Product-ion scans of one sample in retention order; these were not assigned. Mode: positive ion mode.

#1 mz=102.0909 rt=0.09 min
ProductMz	Rel. Int.
60.0450	999
102.0886	868
60.0812	184
58.0666	15

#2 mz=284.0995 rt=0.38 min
ProductMz	Rel. Int.
201.9339	999
112.8951	662
152.0564	539
284.0988	209
208.0096	173
114.8921	153
185.9437	152
135.0313	137
185.9601	118
247.9527	103

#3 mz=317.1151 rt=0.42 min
ProductMz	Rel. Int.
136.9396	999
218.9428	454
234.9169	239
317.1158	110

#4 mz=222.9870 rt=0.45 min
ProductMz	Rel. Int.
222.9895	999
149.0232	115
140.9371	79
134.0288	44
205.1206	39
88.0241	37
138.9323	37
124.9223	35
121.0358	15
149.0590	14

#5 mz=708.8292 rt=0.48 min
ProductMz	Rel. Int.
425.1421	999
453.1685	807
414.8963	317
332.8937	310
426.1353	241
611.1090	220
316.9159	217
512.8933	214
136.9428	156
176.8753	155

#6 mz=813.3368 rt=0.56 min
ProductMz	Rel. Int.
427.1396	999
426.1403	515
453.1674	434
425.1374	382
399.1757	51
628.5309	33
455.1768	27
399.1438	26
399.2311	17
454.1641	12

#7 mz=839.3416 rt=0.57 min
ProductMz	Rel. Int.
453.1686	999
425.1376	341
839.3440	143

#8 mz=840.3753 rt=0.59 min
ProductMz	Rel. Int.
454.1722	999
453.1680	933
425.1367	290
426.1404	266

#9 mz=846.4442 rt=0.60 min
ProductMz	Rel. Int.
415.2120	999
432.2387	538
846.4442	270
119.0857	109
281.1392	69
135.0803	32
397.2008	22
295.1181	20

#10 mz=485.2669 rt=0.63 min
ProductMz	Rel. Int.
485.2636	999
71.0616	318
425.1207	22
283.1758	19
119.0860	10
324.1768	10
425.1505	8
190.9878	7
273.0873	7
69.0461	6

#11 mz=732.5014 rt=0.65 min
ProductMz	Rel. Int.
318.3012	999
454.1734	328
453.1666	229
732.5107	96
317.2914	10

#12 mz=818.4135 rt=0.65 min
ProductMz	Rel. Int.
415.2121	999
432.2374	543
818.4185	417
387.1842	249
404.2093	111
119.0859	96
281.1369	62
453.1747	27
404.2704	19
135.0800	15

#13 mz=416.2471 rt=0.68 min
ProductMz	Rel. Int.
119.0857	999
120.0890	629
135.0802	103
136.0838	64
282.1424	41
281.1390	28
398.2069	26
107.0861	26
133.0647	25
91.0546	24

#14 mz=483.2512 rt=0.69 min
ProductMz	Rel. Int.
483.2506	999
415.2106	163
69.0455	142
119.0839	64
135.0815	31
295.1165	25
466.2520	25
423.2118	24
349.1282	20
466.1865	20

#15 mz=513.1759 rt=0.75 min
ProductMz	Rel. Int.
513.1804	999
453.1596	321
379.1071	47
99.0914	38
319.0840	35
415.2122	28
233.0494	23
215.0371	22
185.0116	18
455.1612	15

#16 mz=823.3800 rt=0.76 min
ProductMz	Rel. Int.
437.1949	999
823.3787	600
409.1750	166
455.1707	101
453.1689	95
454.1709	57
408.3027	12
409.2451	11

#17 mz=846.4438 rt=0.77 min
ProductMz	Rel. Int.
415.2130	999
432.2397	360
846.4459	219
119.0857	87
281.1383	62
135.0800	24
397.2027	15
295.1192	13

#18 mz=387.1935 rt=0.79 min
ProductMz	Rel. Int.
387.1950	999
331.1304	893
370.1863	491
175.0149	289
314.1245	279
313.1190	95
275.0674	88
231.0773	47
83.0496	30
227.0455	26

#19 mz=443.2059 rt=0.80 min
ProductMz	Rel. Int.
119.0851	999
170.1512	434
339.3050	430
59.0617	173
383.1721	115
426.2347	81
301.1407	77
383.1066	58
309.1342	52
278.9578	49

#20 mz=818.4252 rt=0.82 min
ProductMz	Rel. Int.
387.1923	999
818.4326	670
415.2104	468
404.2206	351
432.2329	127
331.1292	121
281.1344	40
119.0849	40
453.1667	35
416.2121	32

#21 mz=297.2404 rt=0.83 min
ProductMz	Rel. Int.
149.0223	999
150.0254	977
280.1605	535
279.2353	372
206.0869	348
297.2371	284
205.0836	100
139.1059	64
133.0644	64
149.1322	64

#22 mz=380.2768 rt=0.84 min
ProductMz	Rel. Int.
102.1267	999
380.2723	901
363.3055	178
251.0476	174
338.9678	172
362.2710	122
151.0968	108
363.2542	75
279.1529	73
59.0636	47

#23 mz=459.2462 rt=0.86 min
ProductMz	Rel. Int.
399.1933	999
343.1303	918
301.1387	370
398.9713	233
59.0625	224
287.0701	188
442.1925	156
442.2652	100
331.1235	77
119.0876	73

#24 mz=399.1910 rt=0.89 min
ProductMz	Rel. Int.
399.1950	999
343.1303	878
287.0678	156
317.1136	134
119.0841	95
227.0477	72
338.9710	59
250.0908	54
283.1112	49
175.0140	36

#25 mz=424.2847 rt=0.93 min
ProductMz	Rel. Int.
424.2847	999
407.1570	444
351.0941	407
407.3318	78
295.0325	63
195.1199	49
59.0634	38
175.0131	33
239.1506	27
378.1582	24

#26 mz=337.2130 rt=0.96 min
ProductMz	Rel. Int.
337.2141	999
59.0622	949
319.1955	116
279.0881	57
216.9429	49
159.1174	35
254.0865	33
277.1090	26
203.1056	20
187.1087	19

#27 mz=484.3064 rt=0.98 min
ProductMz	Rel. Int.
484.3058	999
467.3585	403
88.1119	336
327.2009	128
245.2100	77
133.0849	53
89.0613	46
157.1562	40
391.3021	34
71.0866	31

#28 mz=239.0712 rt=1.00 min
ProductMz	Rel. Int.
163.0748	999
221.1860	702
127.0485	484
105.0323	456
119.0898	375
179.1041	287
59.0494	248
123.0801	238
163.0887	219
140.0004	203

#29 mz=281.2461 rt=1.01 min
ProductMz	Rel. Int.
151.0274	999
150.0260	703
149.0235	600
281.2498	215
207.0931	180
263.2373	97
133.0638	96
163.1468	66
206.0892	57
135.0796	43

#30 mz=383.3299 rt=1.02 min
ProductMz	Rel. Int.
383.3308	999
301.1430	178
366.2848	36
322.9977	28
348.2961	22
365.2852	17
365.3230	16
231.1046	14
81.0713	13
323.2123	13

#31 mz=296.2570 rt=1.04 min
ProductMz	Rel. Int.
149.0228	999
279.1602	203
205.0853	154
296.2563	151
121.0280	24
57.0724	10

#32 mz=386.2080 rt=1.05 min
ProductMz	Rel. Int.
313.1199	999
386.2109	540
215.1428	279
369.1821	251
219.1364	99
369.2012	93
159.0791	88
319.2190	52
201.1254	50
173.0963	36

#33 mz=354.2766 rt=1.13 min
ProductMz	Rel. Int.
88.1125	999
337.2805	480
337.1922	107
196.1229	102
336.2833	80
319.2749	65
337.2320	60
253.1546	58
197.1452	51
195.1250	51

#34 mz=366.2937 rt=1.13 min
ProductMz	Rel. Int.
366.2928	999
88.1124	604
330.3200	165
348.2890	80
349.2741	61
331.2639	53
238.2522	41
91.0547	30
274.2281	23
265.1480	20

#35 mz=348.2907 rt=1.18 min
ProductMz	Rel. Int.
348.2918	999
136.0596	784
331.2694	335
331.1718	191
313.2798	191
117.0685	182
295.1501	147
331.0000	128
313.2407	110
331.2190	78

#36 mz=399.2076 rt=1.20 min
ProductMz	Rel. Int.
299.1611	999
199.0727	587
317.1150	316
135.0774	134
264.1292	122
338.9704	119
207.1041	102
136.0809	92
119.0840	89
209.1067	83

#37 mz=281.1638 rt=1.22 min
ProductMz	Rel. Int.
151.0280	999
150.0263	822
149.0242	537
281.1652	387
207.0928	179
206.0860	63
121.0267	46
205.0874	38
123.0382	37
245.2315	36

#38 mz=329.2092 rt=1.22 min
ProductMz	Rel. Int.
329.2092	999
268.2649	701
98.9841	58
256.1541	53
251.0045	47
174.9929	41
312.2254	24
294.2243	24
176.9834	15
59.0641	15

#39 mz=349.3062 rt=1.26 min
ProductMz	Rel. Int.
349.3018	999
59.0636	527
332.2660	156
136.0642	81
128.9516	62
71.0620	54
264.1472	48
137.0604	47
149.0225	45
221.1582	44

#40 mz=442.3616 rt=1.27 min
ProductMz	Rel. Int.
442.3606	999
59.0633	203
397.1990	182
88.1147	39
119.0865	28
135.0816	27
327.2835	26
425.2949	18
401.1594	17
133.0971	7

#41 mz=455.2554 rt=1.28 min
ProductMz	Rel. Int.
455.2536	999
59.0628	369
438.3502	171
284.1862	86
119.0864	65
88.1105	54
297.1762	44
133.0849	43
283.1674	43
283.1854	36

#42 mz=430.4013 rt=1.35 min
ProductMz	Rel. Int.
430.4000	999
59.0626	155
413.3092	37
88.1155	19
413.2451	14
356.3490	13
133.0637	10
207.1741	10
60.0592	8
395.1999	7

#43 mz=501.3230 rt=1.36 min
ProductMz	Rel. Int.
122.0710	999
380.2627	939
59.0624	327
440.9602	51
126.0354	41
361.2871	39
483.2967	36

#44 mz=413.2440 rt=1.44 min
ProductMz	Rel. Int.
59.0622	999
396.3127	325
252.1855	320
395.2737	243
133.0692	212
251.1883	162
372.2689	118
368.3198	118
333.2845	112
88.1135	105

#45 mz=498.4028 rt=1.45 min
ProductMz	Rel. Int.
498.3978	999
481.3701	364
184.0725	262
185.0768	116
186.0775	94
480.3263	84
327.1996	72
133.0848	55
177.1084	43
440.2917	36

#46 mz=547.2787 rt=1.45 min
ProductMz	Rel. Int.
530.3803	999
547.2748	950
184.0735	649
404.2445	164
185.0757	136
292.2351	129
291.2294	88
59.0623	86
248.2108	84
119.0844	78

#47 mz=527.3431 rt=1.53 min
ProductMz	Rel. Int.
527.3428	999
406.2800	286
122.0707	249
510.4137	16
126.0335	16
525.6622	15
81.0458	9

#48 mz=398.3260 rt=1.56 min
ProductMz	Rel. Int.
398.3233	999
88.1110	79
86.1008	78
338.9542	67
59.0618	46
363.2109	46
340.2274	45
335.2834	44
269.1178	30
149.1017	30

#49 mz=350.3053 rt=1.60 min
ProductMz	Rel. Int.
350.3101	999
333.2863	343
333.2646	212
309.1574	70
127.0826	65
333.1760	53
315.2539	51
72.0818	49
179.1408	44
315.2845	39

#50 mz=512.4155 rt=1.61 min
ProductMz	Rel. Int.
512.4188	999
327.2019	432
495.3899	146
133.0855	102
89.0605	46
177.1113	45
221.1384	18
239.1495	16
283.1744	14
309.1931	6

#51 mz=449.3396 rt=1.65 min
ProductMz	Rel. Int.
449.3391	999
59.0622	293
250.1710	110
367.2030	89
305.1133	81
432.2469	73
432.2680	73
349.2224	65
340.7340	64
261.0425	56

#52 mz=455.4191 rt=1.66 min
ProductMz	Rel. Int.
314.2759	999
455.4207	529
437.2873	317
88.1137	281
350.3033	271
313.2732	228
395.1828	162
414.2879	144
59.0632	104
394.2563	98

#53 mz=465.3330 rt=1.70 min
ProductMz	Rel. Int.
465.3330	999
59.0622	272
405.1602	55
301.1420	34
235.1485	31
315.1517	24
331.1432	21
293.1766	19
405.1837	18
402.3313	14

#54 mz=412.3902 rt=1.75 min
ProductMz	Rel. Int.
412.3885	999
59.0627	352
352.2090	198
293.1732	140
293.1898	54
294.1833	35
377.3201	26
324.3266	24
102.1285	21
184.0751	14

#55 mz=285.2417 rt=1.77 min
ProductMz	Rel. Int.
285.2384	999
253.2158	291
121.0100	283
155.0352	257
225.0641	228
201.1200	191
255.2952	170
142.0872	136
229.0987	133
181.0172	123

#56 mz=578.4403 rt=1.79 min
ProductMz	Rel. Int.
282.2787	999
300.2905	736
578.4450	482
457.2035	398
518.2562	391
437.3311	115
533.3046	52
449.1586	51
279.0926	38
321.2137	36

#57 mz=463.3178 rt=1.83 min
ProductMz	Rel. Int.
463.3141	999
59.0619	167
343.1990	99
301.1475	82
428.3356	32
446.1223	29
405.2476	27
445.2779	14
101.1079	10

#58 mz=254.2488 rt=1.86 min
ProductMz	Rel. Int.
254.2448	999
237.1768	89
212.1181	84
201.1729	65
237.1126	53
128.1100	52
125.1068	51
219.1189	34
57.0733	26
84.0829	21

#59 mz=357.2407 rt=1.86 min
ProductMz	Rel. Int.
357.2410	999
296.2919	174
296.3067	83
340.2610	63
256.9621	56
256.1626	55
59.0610	28
283.2881	26
340.3620	21
322.2772	20

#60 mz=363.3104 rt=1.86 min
ProductMz	Rel. Int.
363.3135	999
251.0522	857
281.1843	509
195.1203	352
303.2167	172
242.9566	150
59.0623	104
57.0743	87
133.0947	74
195.1385	72

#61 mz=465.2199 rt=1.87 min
ProductMz	Rel. Int.
235.1479	999
331.1445	638
59.0630	604
465.2160	470
237.1643	294
220.1232	291
313.1373	127
119.0853	101
167.0636	93
197.0684	71

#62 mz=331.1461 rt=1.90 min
ProductMz	Rel. Int.
235.1464	999
220.1245	560
331.1455	158
313.1343	82
314.1453	65
205.1003	64
149.0215	59
223.1483	59
206.0965	29
150.0262	28

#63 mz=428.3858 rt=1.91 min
ProductMz	Rel. Int.
428.3844	999
59.0625	267
309.2773	102
411.3095	64
271.1512	26
411.3913	11
88.1138	11
294.1743	7
155.0595	7
348.2931	5

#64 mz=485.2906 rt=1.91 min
ProductMz	Rel. Int.
485.2856	999
133.0985	371
425.1890	170
365.1920	118
59.0630	111
132.1348	94
149.0975	75
468.2394	44
467.2687	44
105.0707	42

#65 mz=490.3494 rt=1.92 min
ProductMz	Rel. Int.
490.3532	999
59.0623	178
473.3513	81
447.2447	53
358.3091	24
446.1961	17
430.2755	9
265.1841	7

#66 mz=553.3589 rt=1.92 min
ProductMz	Rel. Int.
553.3578	999
432.2905	189
122.0712	125
88.1134	20
126.0390	19
493.1653	11
81.0500	10
449.1900	8
432.2334	7
220.1216	5

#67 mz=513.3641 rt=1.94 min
ProductMz	Rel. Int.
513.3678	999
457.1559	252
184.0753	71
185.0765	69
186.0799	61
495.3593	47
495.3411	39
328.2159	21
104.1103	17
427.1507	13

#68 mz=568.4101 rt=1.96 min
ProductMz	Rel. Int.
510.3562	999
568.4094	145
184.0717	101
492.3482	51
104.1068	18

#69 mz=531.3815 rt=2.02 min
ProductMz	Rel. Int.
531.3798	999
119.0846	110
410.2937	104
122.0703	87
409.2953	27
133.0641	23
123.0734	22
397.2018	22
411.1814	17
263.1274	12

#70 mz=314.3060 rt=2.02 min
ProductMz	Rel. Int.
296.2962	999
314.3075	233
278.2873	82
266.2857	71
279.2282	66
149.0247	48
297.2488	48
91.0556	47
297.2730	37
150.0231	34

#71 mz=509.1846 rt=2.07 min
ProductMz	Rel. Int.
509.1863	999
449.2153	719
380.1091	339
492.2173	327
453.1279	281
223.0526	200
389.2062	185
321.0190	144
453.1069	142
323.0336	120

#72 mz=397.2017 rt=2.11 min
ProductMz	Rel. Int.
397.2052	999
352.3231	719
119.0871	328
263.1281	170
380.2908	148
335.3037	128
362.2747	122
135.0821	119
270.2265	94
133.0993	50

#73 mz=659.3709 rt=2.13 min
ProductMz	Rel. Int.
659.3705	999
129.1017	522
87.0565	99
615.1796	31
599.1643	31
129.1324	15
642.4912	14
553.2796	13
553.2405	10
539.2278	10

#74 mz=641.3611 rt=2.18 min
ProductMz	Rel. Int.
641.3688	999
111.0904	599
579.1717	94
531.2820	68
537.1996	34
111.0427	21
59.0693	19
153.1367	18
581.2531	18
581.2864	12

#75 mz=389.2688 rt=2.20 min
ProductMz	Rel. Int.
389.2741	999
149.0222	827
167.0308	196
279.1629	180
372.3169	138
344.3116	48
121.0244	41
69.0712	38
372.2198	38
348.2446	36

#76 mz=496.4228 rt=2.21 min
ProductMz	Rel. Int.
496.4211	999
479.4056	370
479.3823	178
184.0738	154
411.1696	115
287.2614	112
229.2189	96
455.3136	86
478.3250	80
455.2037	57

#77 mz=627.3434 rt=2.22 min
ProductMz	Rel. Int.
627.3425	999
97.0772	211
219.1734	148
567.2458	83
610.2686	69
610.3436	57
392.2056	46
610.2964	34
567.1870	33
567.4257	33

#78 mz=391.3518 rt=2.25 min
ProductMz	Rel. Int.
149.0228	999
391.3521	305
59.0621	122
167.0347	122
279.1603	95
166.9982	31
71.0852	27
113.1309	19
148.9968	18
148.9864	17

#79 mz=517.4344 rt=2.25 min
ProductMz	Rel. Int.
517.4367	999
59.0626	217
457.1993	37
122.0707	36
353.2503	28
457.1763	27
397.1815	26
458.2841	23
396.3036	19
459.2000	18

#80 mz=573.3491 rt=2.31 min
ProductMz	Rel. Int.
453.1841	999
317.1850	218
513.2206	124
261.0433	117
217.0544	68
513.1140	64
556.3333	56
555.3637	51

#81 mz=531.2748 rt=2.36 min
ProductMz	Rel. Int.
531.2737	999
119.0858	289
397.2009	69
133.0646	67
411.1769	42
263.1281	40
307.1177	36
410.2968	30
122.0713	24
235.1473	22

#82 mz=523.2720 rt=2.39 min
ProductMz	Rel. Int.
523.2723	999
59.0641	97
463.2310	69
403.2239	48
235.1518	18
506.3838	18
487.3421	18
267.1031	17
463.2073	17
436.3598	17

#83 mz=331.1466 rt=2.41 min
ProductMz	Rel. Int.
331.1460	999
235.1480	839
220.1240	746
314.1486	265
205.0997	142
149.0218	141
313.1410	122
150.0267	118
314.2764	109
236.1207	91

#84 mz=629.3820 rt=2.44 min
ProductMz	Rel. Int.
629.3806	999
612.4741	805
351.2263	659
133.0836	150
416.2647	143
612.3487	134
612.3734	126
415.2592	118
588.4893	108
177.1115	107

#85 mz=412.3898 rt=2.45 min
ProductMz	Rel. Int.
412.3900	999
376.3206	257
59.0627	251
311.2538	22
327.2296	22
395.3065	12
352.2306	11
371.1630	11
395.3428	7
143.1098	6

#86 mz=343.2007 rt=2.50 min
ProductMz	Rel. Int.
343.2002	999
302.1436	652
326.2691	89
301.1361	88
251.2325	65
163.0704	64
325.2697	64
269.2451	50
326.3096	46
283.0007	43

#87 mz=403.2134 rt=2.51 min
ProductMz	Rel. Int.
321.2120	999
403.2130	910
343.1978	174
362.2286	114
362.2511	16
59.0611	15
339.2263	10

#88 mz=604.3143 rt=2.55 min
ProductMz	Rel. Int.
604.3200	999
321.2097	256
322.2117	139
322.2345	40
602.4037	18
119.0852	8
441.3162	5

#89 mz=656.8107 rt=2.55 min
ProductMz	Rel. Int.
639.3132	999
637.3071	581
583.2510	360
656.8126	190
581.2428	175
640.3183	105
654.3344	98
582.2474	97
527.1846	75
525.1899	45

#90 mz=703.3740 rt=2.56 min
ProductMz	Rel. Int.
643.3120	999
662.2961	596
661.3107	209
703.3812	98
659.4127	37
659.4395	17
184.0776	13

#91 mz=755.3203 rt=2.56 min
ProductMz	Rel. Int.
755.3231	999
637.3101	693
738.3894	620
654.3262	500
659.2814	275
119.0252	272
659.3077	209
118.1212	208
118.0843	169
738.4202	139

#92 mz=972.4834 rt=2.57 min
ProductMz	Rel. Int.
637.3047	999
654.3325	379
972.4819	277
581.2426	185
638.3085	92
525.1793	32
655.3346	30

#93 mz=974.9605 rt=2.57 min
ProductMz	Rel. Int.
637.3075	999
659.2881	762
974.9612	692
654.3322	197
581.2416	162
638.3076	116
660.2921	52
639.3138	50
966.4434	43
655.3408	32

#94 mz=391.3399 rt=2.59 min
ProductMz	Rel. Int.
149.0219	999
251.0443	128
167.0316	103
195.1227	90
279.1596	61
261.1470	51
309.2103	33
71.0864	29
113.1319	24
121.0242	17

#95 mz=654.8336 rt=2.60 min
ProductMz	Rel. Int.
637.3057	999
581.2432	650
638.3111	493
525.1812	192
582.2471	140
337.0244	68
393.0870	65
469.1174	39
526.1850	27
654.8281	24

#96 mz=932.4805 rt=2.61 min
ProductMz	Rel. Int.
637.3063	999
654.3318	498
932.4858	157
581.2448	90
279.1612	19
525.1761	12

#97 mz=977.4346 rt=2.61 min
ProductMz	Rel. Int.
659.2893	999
977.4398	852
660.2908	70
661.2978	27
637.3088	25
640.3203	20
639.3137	19
974.3007	16
638.3285	16
662.2885	15

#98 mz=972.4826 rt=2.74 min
ProductMz	Rel. Int.
637.3067	999
654.3334	323
972.4828	291
581.2425	160
638.3115	58
525.1800	23
655.3361	22

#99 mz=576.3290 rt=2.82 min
ProductMz	Rel. Int.
531.2761	999
576.3305	586
119.0855	193
263.1266	113
411.1873	89
397.2025	84
280.1646	68
149.0226	63
516.2538	46
307.1241	36

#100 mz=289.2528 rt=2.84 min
ProductMz	Rel. Int.
289.2546	999
271.2467	431
145.1015	103
272.2307	94
119.0874	78
149.0977	52
121.1052	47
55.0569	42
93.0665	28
187.1576	20

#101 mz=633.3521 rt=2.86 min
ProductMz	Rel. Int.
633.3598	999
492.3689	88
571.1915	47
353.2413	36
573.2189	30
616.3740	25
573.1817	24
103.0891	23
59.0630	22
397.2197	20

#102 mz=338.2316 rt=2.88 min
ProductMz	Rel. Int.
59.0628	999
60.0839	299
101.0617	246
60.0666	232
149.0234	179
279.1624	109
59.0863	50
72.0436	42
109.1032	34
88.1104	15

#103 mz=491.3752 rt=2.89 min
ProductMz	Rel. Int.
491.3718	999
482.8616	451
474.3291	103
133.0842	95
321.2051	91
455.2686	61
177.1131	55
395.2478	50
474.2607	46
89.0616	42

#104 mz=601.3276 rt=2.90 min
ProductMz	Rel. Int.
601.3253	999
71.0613	259
374.3031	100
301.1365	89
415.2656	63
323.1455	56
539.1750	54
379.2848	45
322.1302	42
566.3825	37

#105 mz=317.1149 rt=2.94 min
ProductMz	Rel. Int.
317.1179	999
256.9681	225
300.1722	68
282.2615	49
59.0614	33
264.2348	32
97.1000	19
88.1115	18
300.2480	8

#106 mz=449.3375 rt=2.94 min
ProductMz	Rel. Int.
449.3398	999
59.0643	401
386.3533	148
414.3587	42
171.1534	36
367.2899	26
348.2303	25
431.3864	14

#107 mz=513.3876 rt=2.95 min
ProductMz	Rel. Int.
513.3893	999
453.2042	429
504.8700	406
379.1686	153
177.1114	89
243.1524	70
156.9588	63
321.2162	59
477.2825	49
455.2581	48

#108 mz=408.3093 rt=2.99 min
ProductMz	Rel. Int.
408.3071	999
250.1772	789
221.1745	505
266.1722	285
362.3031	196
406.2912	162
81.0192	80
206.1489	64
150.0871	57
178.1174	54

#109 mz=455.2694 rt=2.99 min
ProductMz	Rel. Int.
321.2079	999
455.2660	952
395.2523	282
414.2622	104
437.3558	56
69.0420	42
335.2171	39
88.1101	30
410.9934	22
335.2342	20

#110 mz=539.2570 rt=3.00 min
ProductMz	Rel. Int.
539.2518	999
159.0783	197
261.1114	176
261.0978	99
495.2599	91
483.2034	90
298.9490	47
131.0846	47
477.2494	30
408.3010	27

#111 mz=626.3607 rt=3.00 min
ProductMz	Rel. Int.
626.3676	999
88.1130	211
566.2744	80
608.5364	21
59.0628	19
331.0159	15

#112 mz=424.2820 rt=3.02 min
ProductMz	Rel. Int.
424.2825	999
237.1493	288
266.1483	102
422.2605	68
422.2821	37
323.2255	27
96.9930	23
239.1496	16
407.3327	16
407.3098	15

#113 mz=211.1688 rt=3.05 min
ProductMz	Rel. Int.
175.1539	999
169.0916	982
194.1122	789
165.0824	727
69.0721	627
193.1547	524
193.1665	524
83.0874	516
81.0658	510
175.1389	499

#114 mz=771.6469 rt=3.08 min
ProductMz	Rel. Int.
771.6480	999
244.1894	407
228.1985	95
386.3226	92
227.1895	90
209.1487	64
209.1772	56
191.1438	54
173.1290	54
81.0679	39

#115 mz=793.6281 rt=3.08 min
ProductMz	Rel. Int.
408.3087	999
221.1729	222
250.1770	197
406.2905	192
266.1721	144
362.3003	97
222.1836	44
776.5983	41
775.5764	39
664.3010	34

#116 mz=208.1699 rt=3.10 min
ProductMz	Rel. Int.
173.1367	999
166.1325	940
191.1405	252
67.0588	249
148.0695	148
131.0824	139
147.1167	111
190.1214	84

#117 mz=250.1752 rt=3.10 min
ProductMz	Rel. Int.
250.1767	999
141.0915	133
166.1364	108
95.0834	27

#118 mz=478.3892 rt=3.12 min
ProductMz	Rel. Int.
88.1127	999
478.3824	779
167.9970	106
383.2515	64
377.2063	48

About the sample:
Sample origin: Homo sapiens
This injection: genotype: TM6SF2 wild type overexpression; method: positive mode QTOF; dose: 200 uM; treatment: BSA-oleic acid; strain: HuH-7_Lok; time: 24 hours; medium: delipidated serum DMEM; material: cells
Title: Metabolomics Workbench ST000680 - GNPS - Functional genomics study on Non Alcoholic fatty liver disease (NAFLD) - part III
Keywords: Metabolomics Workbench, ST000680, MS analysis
